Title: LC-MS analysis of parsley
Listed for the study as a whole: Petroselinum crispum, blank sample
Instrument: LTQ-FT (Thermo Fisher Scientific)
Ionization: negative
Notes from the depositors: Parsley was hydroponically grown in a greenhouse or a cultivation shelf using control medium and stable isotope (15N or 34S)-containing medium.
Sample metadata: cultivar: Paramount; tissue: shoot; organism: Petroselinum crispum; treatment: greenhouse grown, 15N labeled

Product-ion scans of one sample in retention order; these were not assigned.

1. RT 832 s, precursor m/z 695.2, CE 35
[353.2,300]; [503.2,999]

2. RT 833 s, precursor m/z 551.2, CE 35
[209.1,999]

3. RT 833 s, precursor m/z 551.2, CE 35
[209.0,999]

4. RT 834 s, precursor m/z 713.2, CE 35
[209.0,999]; [503.2,574]

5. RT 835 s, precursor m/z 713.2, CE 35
[209.0,999]; [503.2,578]

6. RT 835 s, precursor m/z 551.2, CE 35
[209.1,999]; [210.1,384]

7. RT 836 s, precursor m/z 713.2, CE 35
[209.1,999]; [503.2,560]

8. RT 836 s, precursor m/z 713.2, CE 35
[209.1,999]; [503.3,599]

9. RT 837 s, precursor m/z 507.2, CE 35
[152.9,108]; [209.0,999]; [257.2,84]; [279.2,83]; [295.1,89];
[321.2,59]; [371.2,422]; [376.7,101]; [391.6,64]; [446.9,101];
[463.1,349]; [471.5,281]; [489.2,610]

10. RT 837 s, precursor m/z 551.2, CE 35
[209.3,999]; [210.0,513]; [231.1,491]; [353.2,631]; [428.3,605];
[508.1,491]; [534.4,189]

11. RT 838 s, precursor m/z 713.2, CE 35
[316.1,225]; [338.2,75]; [413.3,195]; [670.1,999]

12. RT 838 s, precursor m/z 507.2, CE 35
[209.0,999]; [287.0,60]; [309.3,52]; [331.1,55]; [333.3,70];
[371.3,193]; [454.8,50]; [471.1,65]; [489.3,921]

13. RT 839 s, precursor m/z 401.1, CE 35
[209.1,252]; [221.4,133]; [265.2,386]; [309.4,198]; [313.2,999];
[342.0,589]; [357.2,168]; [369.3,376]; [383.1,617]

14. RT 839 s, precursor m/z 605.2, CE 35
[265.1,162]; [283.2,112]; [317.1,77]; [397.2,65]; [415.2,140];
[511.2,47]; [529.2,44]; [544.3,88]; [573.2,999]; [587.2,52]

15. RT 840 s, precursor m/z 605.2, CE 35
[265.2,136]; [283.2,117]; [317.2,58]; [329.1,58]; [397.1,45];
[415.2,145]; [529.2,44]; [544.2,52]; [573.3,999]; [587.2,48]

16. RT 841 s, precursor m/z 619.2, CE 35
[411.1,69]; [429.1,955]; [453.2,70]; [471.2,369]; [525.2,82];
[543.2,599]; [569.2,52]; [575.3,42]; [587.2,999]; [601.1,250]

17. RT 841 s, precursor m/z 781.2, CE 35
[292.9,91]; [320.2,179]; [411.5,100]; [417.0,190]; [471.1,105];
[473.1,112]; [573.1,61]; [591.2,309]; [615.5,110]; [618.9,269];
[649.4,248]; [701.4,80]; [721.2,999]; [731.2,307]; [749.4,102];
[762.9,150]

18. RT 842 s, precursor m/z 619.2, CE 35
[411.1,73]; [429.2,929]; [453.3,75]; [471.2,407]; [525.2,112];
[543.3,636]; [569.2,54]; [575.3,51]; [587.2,999]; [601.3,299]

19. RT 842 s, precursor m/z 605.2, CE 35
[265.2,152]; [283.1,121]; [317.2,88]; [397.1,75]; [415.3,150];
[529.1,42]; [544.2,60]; [573.3,999]; [587.3,56]

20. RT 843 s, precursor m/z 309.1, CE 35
[129.0,98]; [145.0,92]; [161.0,125]; [179.0,84]; [181.1,74];
[213.3,44]; [256.3,115]; [257.1,876]; [274.4,136]; [275.1,999];
[290.3,99]; [291.1,611]

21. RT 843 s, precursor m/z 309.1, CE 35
[129.1,82]; [145.0,88]; [161.0,96]; [179.0,84]; [181.0,84];
[213.2,46]; [256.2,80]; [257.1,796]; [275.0,999]; [290.3,83];
[291.0,544]

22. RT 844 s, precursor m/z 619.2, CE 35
[309.1,53]; [411.2,92]; [429.2,965]; [453.3,56]; [471.2,367];
[525.2,100]; [543.2,629]; [569.2,52]; [575.2,51]; [587.2,999];
[601.1,281]

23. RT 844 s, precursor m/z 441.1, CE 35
[175.1,321]; [193.1,235]; [264.9,58]; [309.2,41]; [379.1,999];
[397.1,929]

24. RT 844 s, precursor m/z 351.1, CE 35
[150.9,76]; [210.9,999]

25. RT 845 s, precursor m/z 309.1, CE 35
[129.0,108]; [145.1,102]; [161.1,118]; [179.0,99]; [181.1,107];
[213.1,62]; [256.3,118]; [257.1,959]; [274.3,151]; [275.0,999];
[290.9,703]

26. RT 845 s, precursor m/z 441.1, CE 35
[175.0,358]; [193.0,216]; [220.9,42]; [264.9,103]; [379.2,876];
[397.2,999]

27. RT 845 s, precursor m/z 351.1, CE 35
[150.9,106]; [175.0,67]; [193.0,54]; [211.0,999]; [333.1,57]

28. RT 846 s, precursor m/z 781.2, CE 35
[351.1,999]; [352.4,234]; [353.2,143]; [397.0,84]; [413.3,86];
[455.1,119]; [471.0,83]; [545.0,90]; [548.6,133]; [619.0,278];
[619.6,74]; [627.3,86]; [641.3,78]; [643.2,200]; [653.3,239];
[659.1,78]; [660.1,135]; [691.2,255]; [737.4,114]; [739.2,87];
[745.3,154]; [749.4,210]

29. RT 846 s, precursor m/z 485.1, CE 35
[174.9,118]; [251.9,87]; [268.9,79]; [297.2,60]; [309.2,366];
[313.6,50]; [321.0,48]; [341.0,334]; [351.1,999]; [355.3,95];
[397.3,121]; [412.9,67]; [425.3,52]; [441.2,68]

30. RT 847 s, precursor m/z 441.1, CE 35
[175.0,460]; [193.1,222]; [264.9,112]; [379.2,906]; [397.1,999]

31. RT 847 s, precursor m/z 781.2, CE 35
[313.1,261]; [338.1,132]; [339.3,138]; [351.2,999]; [440.9,147];
[442.0,125]; [443.2,192]; [471.0,243]; [524.8,318]; [605.1,617];
[619.0,516]; [644.8,220]; [645.4,569]; [647.2,167]; [676.8,361];
[683.4,391]; [691.2,232]; [721.2,130]; [727.2,167]; [737.1,344];
[739.5,171]; [749.3,851]

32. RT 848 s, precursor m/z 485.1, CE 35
[205.0,49]; [250.1,45]; [262.8,42]; [309.2,526]; [323.2,97];
[337.0,79]; [341.1,258]; [351.1,999]; [355.0,52]; [369.1,52];
[387.0,60]; [425.3,61]; [467.0,229]

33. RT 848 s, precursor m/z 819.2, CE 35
[605.3,999]; [643.2,166]; [645.3,161]; [775.4,55]; [789.3,47];
[801.1,43]

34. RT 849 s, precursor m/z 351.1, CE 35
[139.1,54]; [151.2,79]; [175.1,46]; [192.8,45]; [211.0,999];
[235.1,55]; [333.1,41]

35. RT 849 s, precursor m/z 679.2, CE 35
[295.1,61]; [297.2,43]; [335.3,103]; [337.2,213]; [339.2,43];
[341.2,64]; [347.2,161]; [383.2,113]; [503.2,507]; [545.0,999];
[605.3,61]; [635.4,270]

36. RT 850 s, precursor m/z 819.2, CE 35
[458.8,60]; [476.8,69]; [605.3,999]; [643.4,87]

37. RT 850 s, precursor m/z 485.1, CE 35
[143.2,351]; [175.2,185]; [189.2,160]; [257.1,216]; [263.1,180];
[309.2,97]; [341.1,319]; [351.2,999]; [369.3,340]; [381.2,128];
[383.2,98]; [387.2,128]; [388.9,216]; [393.2,160]; [396.9,307];
[407.4,286]; [438.9,384]; [441.2,532]; [449.0,87]; [467.0,323]

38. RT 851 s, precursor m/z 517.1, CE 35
[175.1,204]; [269.3,47]; [333.0,50]; [337.1,227]; [395.0,57];
[397.4,47]; [405.3,41]; [429.1,999]; [454.8,89]; [497.3,108];
[498.8,46]

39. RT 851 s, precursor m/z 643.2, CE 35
[303.0,106]; [321.1,92]; [479.1,282]; [497.1,108]; [539.2,367];
[625.2,999]

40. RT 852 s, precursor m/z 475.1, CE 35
[165.0,94]; [175.1,95]; [205.1,163]; [221.6,107]; [279.2,65];
[280.3,178]; [281.2,79]; [283.2,72]; [285.3,90]; [313.1,132];
[326.9,68]; [337.3,466]; [347.2,171]; [359.1,178]; [376.5,78];
[385.1,648]; [395.4,78]; [415.1,221]; [429.4,68]; [431.1,72];
[443.1,59]; [457.1,999]

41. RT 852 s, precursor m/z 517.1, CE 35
[174.9,168]; [217.4,60]; [306.1,47]; [307.1,76]; [325.5,59];
[341.3,46]; [411.2,54]; [429.1,999]; [473.0,84]; [498.9,88]

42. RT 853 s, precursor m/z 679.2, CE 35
[221.1,143]; [295.4,69]; [309.1,72]; [333.2,98]; [337.4,113];
[347.1,103]; [353.3,140]; [354.9,69]; [383.1,103]; [389.1,87];
[399.3,314]; [414.8,140]; [439.4,203]; [451.0,180]; [457.3,196];
[486.8,229]; [489.2,61]; [503.1,949]; [507.0,136]; [519.2,109];
[545.1,999]; [661.0,592]

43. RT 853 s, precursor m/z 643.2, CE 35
[301.1,42]; [303.0,102]; [321.0,116]; [347.1,41]; [479.2,244];
[497.2,86]; [539.2,482]; [624.6,69]; [625.3,999]

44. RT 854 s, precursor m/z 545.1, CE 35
[203.0,999]; [273.0,128]; [333.1,381]; [351.2,130]; [369.1,42];
[413.0,319]; [431.1,235]; [527.1,43]

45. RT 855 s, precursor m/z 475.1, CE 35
[158.1,49]; [161.1,44]; [175.2,42]; [205.1,98]; [222.1,42];
[241.1,54]; [256.9,109]; [279.4,71]; [280.2,52]; [281.1,240];
[295.1,195]; [297.3,42]; [313.0,53]; [327.3,49]; [337.3,125];
[344.8,106]; [353.5,63]; [359.3,117]; [385.1,146]; [385.7,44];
[430.4,41]; [457.2,999]

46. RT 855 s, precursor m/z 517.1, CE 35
[174.9,165]; [273.1,48]; [307.3,79]; [337.2,47]; [355.4,49];
[367.0,122]; [395.4,41]; [419.0,49]; [429.0,999]; [439.4,46];
[445.4,63]

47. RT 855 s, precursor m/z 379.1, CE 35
[113.0,60]; [114.7,68]; [133.0,386]; [147.1,106]; [175.1,82];
[193.0,327]; [203.2,166]; [217.1,269]; [243.0,140]; [247.1,152];
[259.2,126]; [263.3,79]; [271.0,52]; [290.9,47]; [298.6,113];
[305.1,111]; [319.0,999]; [335.1,536]; [341.2,565]; [343.1,89];
[349.4,62]; [361.0,686]

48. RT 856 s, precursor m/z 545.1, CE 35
[203.0,999]; [273.0,78]; [333.1,209]; [351.1,170]; [369.2,66];
[413.2,154]; [431.0,238]

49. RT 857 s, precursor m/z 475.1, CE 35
[281.0,72]; [285.0,62]; [302.7,50]; [337.2,54]; [341.1,82];
[347.3,136]; [351.3,67]; [385.1,222]; [429.4,70]; [439.0,72];
[457.3,999]

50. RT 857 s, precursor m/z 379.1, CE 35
[130.9,58]; [133.0,547]; [175.0,120]; [193.0,401]; [203.1,269];
[205.1,90]; [240.9,118]; [257.0,57]; [259.2,74]; [262.1,44];
[263.2,128]; [291.1,96]; [299.3,48]; [306.0,42]; [306.9,52];
[317.1,52]; [319.0,999]; [335.1,699]; [340.9,500]; [342.3,115];
[343.4,44]; [361.0,305]

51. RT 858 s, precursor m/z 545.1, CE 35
[203.1,999]; [333.1,112]; [351.2,81]; [413.1,91]; [431.0,94]

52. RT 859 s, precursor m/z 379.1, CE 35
[113.0,65]; [133.1,465]; [193.1,351]; [203.1,469]; [223.2,42];
[262.9,214]; [273.2,147]; [290.8,90]; [305.0,190]; [319.0,786];
[327.2,87]; [335.0,698]; [341.3,999]; [343.2,117]; [345.3,70];
[349.2,86]; [360.1,61]; [361.1,333]

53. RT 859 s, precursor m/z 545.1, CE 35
[203.0,999]; [204.1,576]; [287.1,95]; [304.3,75]; [332.9,68];
[334.0,123]; [350.9,209]; [352.0,133]; [369.3,80]; [395.0,94];
[411.4,144]; [413.0,306]; [414.1,83]; [431.2,351]; [432.1,166];
[493.1,84]; [501.6,105]; [504.2,108]; [511.4,358]; [515.7,124];
[527.8,191]; [535.2,105]

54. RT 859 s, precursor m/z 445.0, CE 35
[203.0,999]

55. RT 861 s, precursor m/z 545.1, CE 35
[158.9,64]; [181.0,64]; [203.1,999]; [204.1,730]; [216.0,57];
[298.2,103]; [299.1,100]; [316.2,166]; [334.1,398]; [342.2,145];
[351.3,53]; [381.1,50]; [383.0,203]; [395.0,74]; [430.4,47];
[431.1,93]; [432.3,244]; [448.0,239]; [460.3,50]; [481.9,53];
[501.9,60]; [527.2,89]

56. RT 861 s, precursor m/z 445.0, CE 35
[203.0,999]

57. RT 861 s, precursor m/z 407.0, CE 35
[133.2,57]; [203.0,999]; [244.9,90]; [259.2,143]; [277.1,90];
[331.0,72]; [345.1,79]; [357.2,83]; [363.3,66]; [371.1,51];
[389.0,269]

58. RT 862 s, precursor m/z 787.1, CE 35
[241.0,117]; [312.4,60]; [315.2,93]; [427.0,75]; [445.1,999];
[581.5,51]; [611.4,45]; [646.8,47]; [688.8,62]; [768.8,193];
[769.4,99]

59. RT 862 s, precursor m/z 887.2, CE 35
[383.2,67]; [497.1,67]; [645.2,999]; [683.2,44]

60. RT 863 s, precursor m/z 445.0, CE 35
[203.1,999]

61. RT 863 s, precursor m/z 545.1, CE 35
[159.0,51]; [203.0,999]; [204.2,309]; [225.1,82]; [273.1,189];
[291.0,189]; [333.0,586]; [334.0,346]; [341.9,51]; [351.0,95];
[352.1,177]; [370.3,76]; [371.1,70]; [432.1,520]; [448.0,95];
[466.2,83]; [504.1,263]; [527.0,403]; [528.3,102]

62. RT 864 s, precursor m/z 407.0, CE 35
[175.0,47]; [203.1,999]; [235.2,127]; [245.2,41]; [273.0,47];
[275.1,43]; [284.1,49]; [291.1,146]; [303.1,171]; [309.2,199];
[328.2,59]; [331.1,57]; [333.3,53]; [347.3,116]; [361.2,72];
[363.2,70]; [389.1,391]

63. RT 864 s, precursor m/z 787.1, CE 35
[240.9,77]; [253.0,59]; [382.9,59]; [419.0,46]; [427.1,524];
[445.2,999]; [613.3,45]; [652.8,42]; [663.2,112]; [668.1,48]
